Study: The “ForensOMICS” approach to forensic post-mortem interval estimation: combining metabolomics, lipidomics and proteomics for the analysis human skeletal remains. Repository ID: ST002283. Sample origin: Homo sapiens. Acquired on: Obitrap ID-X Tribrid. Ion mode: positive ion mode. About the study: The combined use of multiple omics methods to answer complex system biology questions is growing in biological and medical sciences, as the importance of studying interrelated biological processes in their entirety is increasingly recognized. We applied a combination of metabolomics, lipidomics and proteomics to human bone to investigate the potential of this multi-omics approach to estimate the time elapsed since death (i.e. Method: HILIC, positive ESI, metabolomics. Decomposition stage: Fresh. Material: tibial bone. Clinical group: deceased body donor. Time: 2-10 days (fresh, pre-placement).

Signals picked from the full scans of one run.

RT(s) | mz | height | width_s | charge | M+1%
631 | 246.1553 | 9.3e4 | 5 | - | -
631 | 356.1920 | 4.3e4 | 5 | - | -
632 | 548.3915 | 4.9e4 | 10 | - | -
636 | 501.2447 | 5.9e4 | 3 | - | -
636 | 681.4922 | 2.7e5 | 40 | - | -
636 | 125.9858 | 2.5e5 | 48 | - | -
636 | 317.1922 | 5.4e4 | 5 | - | -
636 | 904.6901 | 4.9e4 | 19 | - | -
636 | 665.9192 | 4.5e4 | 5 | - | -
636 | 687.9319 | 4.3e4 | 5 | - | -
636 | 534.0512 | 4.1e4 | 3 | - | -
638 | 432.2794 | 2.3e5 | 158 | - | -
638 | 637.4666 | 2.3e5 | 6 | - | -
638 | 615.4532 | 2.2e5 | 143 | 2 | 83
638 | 476.3054 | 2.1e5 | 113 | 1 | 25
638 | 681.9942 | 1.7e5 | 40 | - | -
638 | 146.9798 | 1.6e5 | 53 | - | -
638 | 769.5447 | 1.3e5 | 7 | 1 | 38
638 | 623.4506 | 1.2e5 | 8 | 2 | 67
638 | 645.4638 | 1.1e5 | 40 | - | -
638 | 328.2320 | 9.6e4 | 11 | - | -
638 | 117.1382 | 9.5e4 | 66 | - | -
638 | 549.9161 | 9.3e4 | 26 | - | -
638 | 283.1870 | 7.8e4 | 4 | - | -
638 | 813.5708 | 7.1e4 | 7 | 2 | 78
638 | 579.9265 | 6.7e4 | 5 | - | -
638 | 416.2848 | 6.5e4 | 5 | 1 | 32
638 | 522.9997 | 6.5e4 | 3 | - | -
638 | 240.1798 | 6.1e4 | 26 | - | -
638 | 860.6638 | 5.1e4 | 6 | - | -
638 | 857.5958 | 4.6e4 | 2 | 2 | 130
638 | 596.7105 | 4.6e4 | 3 | - | -
638 | 504.3370 | 4.4e4 | 5 | - | -
638 | 621.3912 | 4.4e4 | 11 | - | -
638 | 274.2732 | 4.3e4 | 5 | - | -
638 | 668.4803 | 4.3e4 | 10 | - | -
639 | 571.4272 | 1.9e5 | 74 | - | -
639 | 704.0073 | 1.6e5 | 52 | - | -
639 | 284.2059 | 9.4e4 | 5 | - | -
639 | 689.9918 | 9.0e4 | 13 | - | -
